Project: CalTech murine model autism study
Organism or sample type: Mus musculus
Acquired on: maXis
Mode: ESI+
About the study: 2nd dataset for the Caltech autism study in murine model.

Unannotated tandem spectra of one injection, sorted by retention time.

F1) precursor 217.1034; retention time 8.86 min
# mz|norm. int. %
115.999|8
129.055|4
133.934|9
135.923|6
150.965|5
151.933|3
153.938|5
163.961|5
172.101|4
173.989|5
174.052|10
189.037|4
190.107|3
192.964|6
195.002|5
217.104|100

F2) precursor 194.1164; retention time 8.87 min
# mz|norm. int. %
125.966|8
134.882|6
135.041|20
151.978|7
162.956|10
170.953|5
176.069|7
194.118|100

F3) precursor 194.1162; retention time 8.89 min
# mz|norm. int. %
135.042|17
137.099|14
153.069|9
159.134|6
168.849|7
170.989|6
171.988|6
176.103|7
179.984|8
190.931|7
194.114|100

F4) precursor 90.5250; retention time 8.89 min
# mz|norm. int. %
79.001|20
79.018|74
80.006|24
87.003|87
88.004|76
88.021|100

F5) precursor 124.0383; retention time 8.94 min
# mz|norm. int. %
79.017|1
80.047|1
83.060|2
91.030|2
99.950|2
100.034|2
113.959|2
115.962|2
124.038|100

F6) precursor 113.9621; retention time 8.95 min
# mz|norm. int. %
86.057|11
90.003|15
91.000|13
93.954|10
96.080|13
99.007|11
103.013|10
109.952|8
113.963|100

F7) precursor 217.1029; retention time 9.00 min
# mz|norm. int. %
90.974|4
98.974|2
133.931|14
135.925|5
141.980|2
143.087|5
151.931|6
153.935|10
156.889|5
156.988|6
159.005|6
173.962|7
174.078|4
176.951|8
177.016|4
195.009|4
196.005|5
217.102|100

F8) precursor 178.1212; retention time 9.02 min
# mz|norm. int. %
91.053|7
97.992|10
118.942|5
119.045|18
126.967|12
135.924|12
136.142|4
136.926|5
137.965|5
147.060|4
155.977|6
158.883|7
178.122|100

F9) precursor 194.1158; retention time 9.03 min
# mz|norm. int. %
78.104|8
80.949|5
107.046|5
129.997|6
131.956|4
133.930|4
136.048|11
151.099|4
152.934|4
152.976|8
171.986|7
173.080|8
190.951|7
194.115|100

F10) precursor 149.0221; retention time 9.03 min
# mz|norm. int. %
103.041|7
108.915|6
116.971|5
121.029|16
130.083|7
131.047|8
140.948|6
149.022|100

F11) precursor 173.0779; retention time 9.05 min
# mz|norm. int. %
86.994|7
113.962|7
130.962|6
131.926|16
132.976|7
142.943|7
149.939|18
151.932|3
155.976|5
173.078|100

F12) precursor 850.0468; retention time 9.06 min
# mz|norm. int. %
167.105|3
245.938|5
246.826|3
248.927|3
319.922|3
320.922|3
324.924|3
577.515|3
596.558|3
655.979|4
656.013|4
675.979|6
688.059|3
718.999|3
802.500|4
808.002|100
809.005|17
850.040|24

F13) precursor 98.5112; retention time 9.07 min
# mz|norm. int. %
77.001|11
79.004|18
87.003|100
88.001|28
96.010|12
97.008|35

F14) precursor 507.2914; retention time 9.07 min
# mz|norm. int. %
120.008|10
122.025|25
123.028|10
151.983|27
184.072|6
195.025|12
213.148|6
224.005|8
241.031|37
316.798|8
339.289|39
386.266|25
440.167|7
458.163|6
465.173|7
504.304|8
505.300|7
507.290|100

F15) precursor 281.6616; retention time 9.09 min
# mz|norm. int. %
104.105|34
112.996|17
125.001|27
138.928|12
162.945|17
166.063|12
184.074|46
189.140|12
218.861|16
219.095|14
234.888|12
240.099|100
241.103|34
241.876|14
247.243|12
249.900|12
262.237|19
264.982|13

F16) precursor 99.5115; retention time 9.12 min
# mz|norm. int. %
78.000|38
78.998|21
79.015|9
87.004|56
88.003|100
88.020|17
90.947|8
96.010|67
96.027|18
97.010|90
98.007|25

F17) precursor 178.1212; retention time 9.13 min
# mz|norm. int. %
74.917|4
91.055|13
119.050|17
123.117|9
127.981|6
128.958|7
133.081|8
135.930|12
135.968|8
137.922|8
146.963|5
149.008|7
153.931|6
155.975|12
169.028|7
176.217|4
178.120|100

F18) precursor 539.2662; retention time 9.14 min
# mz|norm. int. %
184.072|6
223.095|7
225.097|10
226.106|7
228.972|6
238.102|11
241.137|7
241.850|6
253.133|100
254.140|22
299.136|37
300.140|10
330.899|5
359.965|6
411.013|13
480.149|6
536.367|6
539.265|29

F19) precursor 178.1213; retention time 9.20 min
# mz|norm. int. %
119.050|24
120.926|3
121.086|8
131.081|3
132.054|3
135.926|17
153.933|5
159.000|7
159.854|9
171.950|6
178.123|100

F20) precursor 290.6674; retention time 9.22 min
# mz|norm. int. %
86.095|60
91.048|60
99.082|89
122.014|62
135.004|60
137.130|64
164.945|60
167.044|64
184.071|100
216.979|82
223.113|71
223.997|84
255.005|84
256.004|82
259.098|67
270.960|76
282.171|73
289.106|73

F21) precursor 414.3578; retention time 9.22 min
# mz|norm. int. %
85.027|15
135.079|2
144.100|3
155.012|3
180.904|2
184.072|8
246.992|3
271.150|2
313.809|2
343.973|2
355.277|7
356.290|2
368.223|3
392.672|3
393.314|3
397.284|2
412.345|4
414.357|100

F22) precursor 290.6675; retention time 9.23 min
# mz|norm. int. %
85.098|67
89.058|55
96.079|55
104.104|65
120.973|57
130.966|61
136.934|71
137.061|61
164.046|67
180.963|100
205.081|63
223.996|90
240.108|82
254.993|59
255.129|57
256.080|61
268.005|59
274.028|65

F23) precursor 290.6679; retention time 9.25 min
# mz|norm. int. %
95.086|100
104.106|41
112.987|41
113.135|61
121.010|45
141.074|39
167.042|45
174.960|38
184.070|62
205.015|38
221.050|42
240.093|56
242.956|37
254.969|46
256.022|41
257.024|35
258.000|42
268.005|42

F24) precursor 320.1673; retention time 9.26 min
# mz|norm. int. %
81.069|21
94.944|27
104.105|32
109.100|20
151.826|29
167.041|28
184.073|67
199.937|19
228.975|21
256.023|30
267.273|38
282.066|18
291.166|58
299.674|100
309.159|27
314.025|19
316.018|23
318.218|19

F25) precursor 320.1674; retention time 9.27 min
# mz|norm. int. %
167.069|23
171.041|30
184.077|31
187.036|34
190.045|26
199.939|24
209.097|28
223.862|24
240.094|21
241.095|23
245.025|21
259.999|38
261.110|25
262.028|33
272.990|30
299.676|100
314.034|34
316.021|33

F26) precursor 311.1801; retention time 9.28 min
# mz|norm. int. %
96.087|36
113.133|38
123.118|49
131.002|60
133.977|36
184.075|100
199.926|40
214.941|70
256.006|94
258.031|36
267.266|84
269.005|40
274.023|70
282.167|37
283.725|39
284.025|41
291.168|87
309.159|67

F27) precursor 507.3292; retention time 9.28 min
# mz|norm. int. %
143.031|3
151.144|3
152.988|3
195.000|4
218.939|4
229.157|4
247.162|4
285.179|3
292.085|3
339.290|18
350.675|4
367.317|6
368.319|6
432.772|3
434.751|4
467.089|4
477.208|3
507.327|100

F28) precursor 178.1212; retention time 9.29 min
# mz|norm. int. %
85.027|7
91.060|12
118.992|6
119.051|9
119.067|7
128.961|6
130.998|5
135.925|26
153.935|9
163.079|6
178.123|100

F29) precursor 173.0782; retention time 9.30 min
# mz|norm. int. %
85.947|8
127.962|6
130.056|5
131.927|9
132.009|9
142.949|5
142.971|6
149.937|16
155.106|8
155.980|8
167.974|11
169.945|6
173.077|100

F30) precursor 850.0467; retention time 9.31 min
# mz|norm. int. %
184.071|6
191.079|4
217.137|6
299.137|5
354.302|5
395.659|4
526.309|5
546.353|7
548.294|6
563.979|5
675.971|6
806.543|4
807.888|5
808.002|100
808.806|5
809.006|12
847.452|4
850.040|23

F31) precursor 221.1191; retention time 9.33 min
# mz|norm. int. %
81.067|13
85.101|20
95.087|13
109.099|19
115.960|15
118.965|22
130.970|12
131.002|13
131.971|15
146.986|13
187.002|16
187.999|94
189.999|100
191.002|13
191.993|29
194.203|13
201.109|16
210.004|18

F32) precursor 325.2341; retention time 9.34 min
# mz|norm. int. %
77.006|10
143.071|7
174.902|8
192.962|7
197.107|14
200.100|9
221.055|7
224.063|7
228.127|7
238.107|8
243.890|7
251.073|8
281.110|8
286.682|8
299.125|10
301.145|10
323.227|23
325.233|100

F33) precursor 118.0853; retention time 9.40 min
# mz|norm. int. %
94.947|10
98.969|7
118.085|100

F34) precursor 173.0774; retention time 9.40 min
# mz|norm. int. %
90.901|5
110.976|7
131.927|14
131.950|4
133.926|6
137.096|9
150.967|6
159.954|7
173.077|100

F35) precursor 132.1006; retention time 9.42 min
# mz|norm. int. %
79.000|9
86.094|71
87.993|11
88.004|13
90.947|10
97.009|31
102.941|7
111.020|21
112.021|9
113.074|10
114.086|8
116.967|7
118.966|6
121.961|9
127.973|6
132.100|100

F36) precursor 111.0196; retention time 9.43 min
# mz|norm. int. %
77.998|41
82.998|13
83.996|23
87.003|100
87.121|9
88.005|30
89.001|13
96.008|57
96.882|8
97.009|78
97.979|9
98.005|20
99.015|14
100.013|39
101.011|9
106.017|22
109.019|37
111.022|16

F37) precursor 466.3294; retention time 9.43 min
# mz|norm. int. %
85.025|4
173.119|5
254.249|7
256.845|5
283.160|4
294.315|27
295.318|12
312.329|14
333.147|8
360.263|4
382.951|5
392.295|9
406.189|5
407.196|7
418.117|5
448.319|16
464.303|7
466.331|100

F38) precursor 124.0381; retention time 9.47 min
# mz|norm. int. %
78.034|1
79.016|1
80.051|1
82.017|1
84.052|1
88.021|1
99.950|1
102.957|1
107.058|1
113.962|4
114.964|1
116.970|3
124.038|100

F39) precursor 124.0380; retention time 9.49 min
# mz|norm. int. %
97.028|3
99.949|2
101.948|2
106.028|3
115.965|2
116.973|2
124.038|100

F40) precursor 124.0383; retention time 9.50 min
# mz|norm. int. %
80.048|2
90.947|1
102.026|1
102.953|1
113.964|6
114.013|1
115.956|2
120.859|1
121.043|1
122.078|1
124.038|100

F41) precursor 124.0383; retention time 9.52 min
# mz|norm. int. %
78.035|1
82.024|2
90.950|1
91.024|2
103.013|1
113.964|3
114.960|2
115.963|3
116.971|2
124.038|100

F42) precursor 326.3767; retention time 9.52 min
# mz|norm. int. %
82.944|2
121.053|2
138.067|2
174.898|2
177.165|2
186.220|13
201.102|2
207.176|2
212.846|2
213.027|2
226.020|3
243.883|2
256.891|2
280.089|2
304.886|2
309.251|2
324.323|2
326.378|100

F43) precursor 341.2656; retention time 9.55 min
# mz|norm. int. %
95.048|8
111.116|7
136.938|6
147.982|7
182.095|6
183.938|13
186.028|7
192.905|6
195.026|8
206.912|8
231.121|11
276.938|7
293.873|7
299.195|6
316.823|6
322.690|6
339.243|6
341.263|100

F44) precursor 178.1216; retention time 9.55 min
# mz|norm. int. %
98.971|5
119.048|15
135.917|2
136.952|6
137.920|2
159.006|4
166.986|3
171.944|3
178.124|100

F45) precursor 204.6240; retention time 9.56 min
# mz|norm. int. %
83.085|3
111.113|3
118.999|4
121.100|7
123.113|5
130.999|27
132.045|4
135.113|7
135.975|4
139.105|3
148.978|3
149.010|43
149.130|3
167.023|21
184.112|21
184.174|4
189.127|4
193.116|100

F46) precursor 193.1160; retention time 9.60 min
# mz|norm. int. %
82.981|11
97.097|13
107.915|17
120.976|15
131.000|34
133.085|13
135.043|57
135.118|23
136.120|12
149.010|30
149.040|15
149.134|12
150.971|12
166.968|16
167.021|24
168.979|25
184.111|11
193.119|100

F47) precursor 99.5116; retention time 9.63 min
# mz|norm. int. %
74.938|11
78.000|20
78.994|11
82.994|11
87.002|58
87.048|12
88.004|58
89.008|11
90.003|11
96.010|22
96.885|10
97.009|100
98.005|23

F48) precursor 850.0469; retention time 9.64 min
# mz|norm. int. %
133.064|4
184.073|17
198.975|6
248.913|4
326.971|4
521.460|5
527.336|5
544.085|4
670.279|5
675.979|14
676.986|5
699.478|5
807.919|6
808.003|100
809.005|12
847.285|9
847.571|5
850.048|52

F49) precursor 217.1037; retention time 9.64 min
# mz|norm. int. %
74.929|7
98.974|4
105.050|5
115.026|12
131.000|5
133.932|14
134.956|7
135.053|5
155.971|7
156.139|6
167.083|7
171.032|7
191.996|7
195.964|7
196.109|5
212.875|7
215.058|6
217.103|100

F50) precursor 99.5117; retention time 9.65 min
# mz|norm. int. %
77.996|13
79.997|6
87.002|23
87.996|15
88.021|8
89.000|20
90.946|11
96.009|13
97.010|100
98.006|13

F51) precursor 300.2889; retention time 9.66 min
# mz|norm. int. %
83.083|10
123.080|10
129.050|12
181.158|9
183.064|10
221.110|14
231.147|15
240.214|10
259.282|12
263.246|11
276.083|10
280.991|14
283.268|10
295.129|12
295.913|9
298.313|14
298.355|9
300.290|100

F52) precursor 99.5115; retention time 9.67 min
# mz|norm. int. %
77.999|16
78.998|14
83.997|12
87.005|33
88.003|100
96.011|32
96.917|14
97.008|88
97.135|16

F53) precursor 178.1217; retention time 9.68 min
# mz|norm. int. %
97.062|4
119.047|24
135.924|7
153.008|7
153.935|14
155.003|5
155.935|5
178.123|100

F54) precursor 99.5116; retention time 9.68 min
# mz|norm. int. %
77.997|14
78.998|16
80.892|18
87.004|69
88.003|100
88.022|45
89.004|12
96.009|52
96.958|11
97.010|71
98.004|25

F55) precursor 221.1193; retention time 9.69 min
# mz|norm. int. %
79.053|7
91.052|7
93.065|9
113.990|8
116.987|10
117.064|9
119.084|14
131.000|43
132.008|7
149.015|19
149.136|7
159.008|8
160.982|9
167.025|11
178.935|7
209.132|7
211.116|8
221.119|100

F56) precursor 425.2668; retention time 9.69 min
# mz|norm. int. %
85.029|17
131.998|6
199.070|6
199.166|8
203.188|6
230.214|7
266.127|5
266.252|5
284.997|5
326.122|5
329.264|5
340.884|6
365.165|6
369.299|7
406.212|5
422.755|8
423.222|8
425.264|100

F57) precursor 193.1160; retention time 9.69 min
# mz|norm. int. %
85.030|33
121.101|87
131.000|36
131.980|45
132.957|33
133.065|34
133.924|43
135.042|54
135.922|40
149.015|31
152.925|24
168.961|28
169.878|40
171.967|42
173.043|51
184.986|24
193.118|100

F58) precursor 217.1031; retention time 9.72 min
# mz|norm. int. %
133.928|17
136.913|10
142.073|8
149.007|11
163.086|10
166.947|9
167.037|6
174.002|6
174.955|22
176.953|12
186.063|9
189.004|7
192.029|8
197.010|9
197.060|9
197.105|8
201.107|9
217.106|100

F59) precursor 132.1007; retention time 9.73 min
# mz|norm. int. %
86.097|100
87.097|8
88.006|14
89.003|9
97.010|26
106.014|13
111.019|24
112.016|12
117.958|8
120.027|23
121.034|14
126.957|9
132.103|53

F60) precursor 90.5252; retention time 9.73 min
# mz|norm. int. %
77.999|17
78.999|15
79.016|32
87.004|100
88.004|79
88.024|35
89.001|32

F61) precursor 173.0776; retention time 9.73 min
# mz|norm. int. %
90.906|8
128.097|7
130.059|4
131.950|3
132.893|6
137.056|5
145.127|8
148.088|4
155.971|8
156.968|4
173.078|100

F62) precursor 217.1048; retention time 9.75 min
# mz|norm. int. %
97.071|12
100.988|9
119.087|48
130.999|23
131.071|10
143.091|9
146.971|9
149.011|14
151.935|11
167.024|16
174.952|10
189.003|10
197.117|14
202.141|11
203.185|15
204.138|9
206.121|15
217.101|100

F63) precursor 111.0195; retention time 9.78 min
# mz|norm. int. %
78.000|8
78.999|25
84.016|9
87.006|48
88.003|67
91.999|12
96.006|14
97.009|100
98.002|7
99.010|16
99.948|8
100.013|27
100.028|9
100.106|5
101.932|7
106.012|43
107.014|9
109.017|16

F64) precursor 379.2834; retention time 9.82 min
# mz|norm. int. %
81.069|14
107.085|11
119.085|16
121.101|10
131.085|17
133.102|19
135.114|14
145.101|11
147.117|11
161.095|14
161.132|11
171.114|12
175.147|27
203.179|22
269.224|27
287.236|89
288.242|13
379.285|100

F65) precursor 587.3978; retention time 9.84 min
# mz|norm. int. %
131.001|6
133.101|4
149.011|3
172.099|4
181.107|3
209.119|26
210.124|3
218.125|2
287.237|3
343.194|16
361.203|9
395.747|3
398.258|100
398.759|50
399.260|15
407.240|3
407.750|4
587.399|7

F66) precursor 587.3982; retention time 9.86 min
# mz|norm. int. %
172.103|12
209.121|13
263.176|11
263.235|21
287.241|14
379.279|16
395.246|32
396.247|28
396.748|12
398.261|100
398.757|40
399.255|15
399.761|10
407.244|22
407.751|40
408.239|56
408.740|15
436.206|16

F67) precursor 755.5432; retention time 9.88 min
# mz|norm. int. %
184.070|5
195.000|2
263.241|2
339.224|2
377.266|32
378.265|7
386.262|6
386.761|2
397.239|2
398.260|3
401.266|100
402.224|2
402.268|33
403.279|3
563.503|3
564.503|4
575.897|2
577.524|2

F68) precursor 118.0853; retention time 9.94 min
# mz|norm. int. %
88.002|5
100.109|4
118.086|100

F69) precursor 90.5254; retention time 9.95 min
# mz|norm. int. %
79.018|51
79.996|17
87.002|46
88.004|66
88.021|100
89.000|13

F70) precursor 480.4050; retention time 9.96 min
# mz|norm. int. %
85.028|22
99.118|4
111.118|4
152.999|6
200.147|4
217.052|6
219.838|6
254.757|4
256.216|6
287.117|5
319.291|4
348.907|4
351.948|4
374.046|5
419.264|4
465.373|4
478.314|9
480.406|100

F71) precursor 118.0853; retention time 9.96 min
# mz|norm. int. %
94.943|7
118.087|100

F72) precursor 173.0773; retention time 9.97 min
# mz|norm. int. %
84.959|4
87.033|5
130.058|7
130.931|4
131.931|16
132.928|5
133.929|8
137.967|8
143.994|6
149.941|5
153.961|12
154.970|7
162.006|4
173.078|100

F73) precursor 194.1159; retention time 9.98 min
# mz|norm. int. %
135.044|60
137.092|9
142.947|6
149.993|6
157.980|5
170.949|6
181.142|12
194.116|100

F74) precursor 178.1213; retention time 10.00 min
# mz|norm. int. %
119.045|21
135.930|10
137.042|3
137.069|4
150.089|7
153.935|4
155.935|3
159.006|4
178.121|100
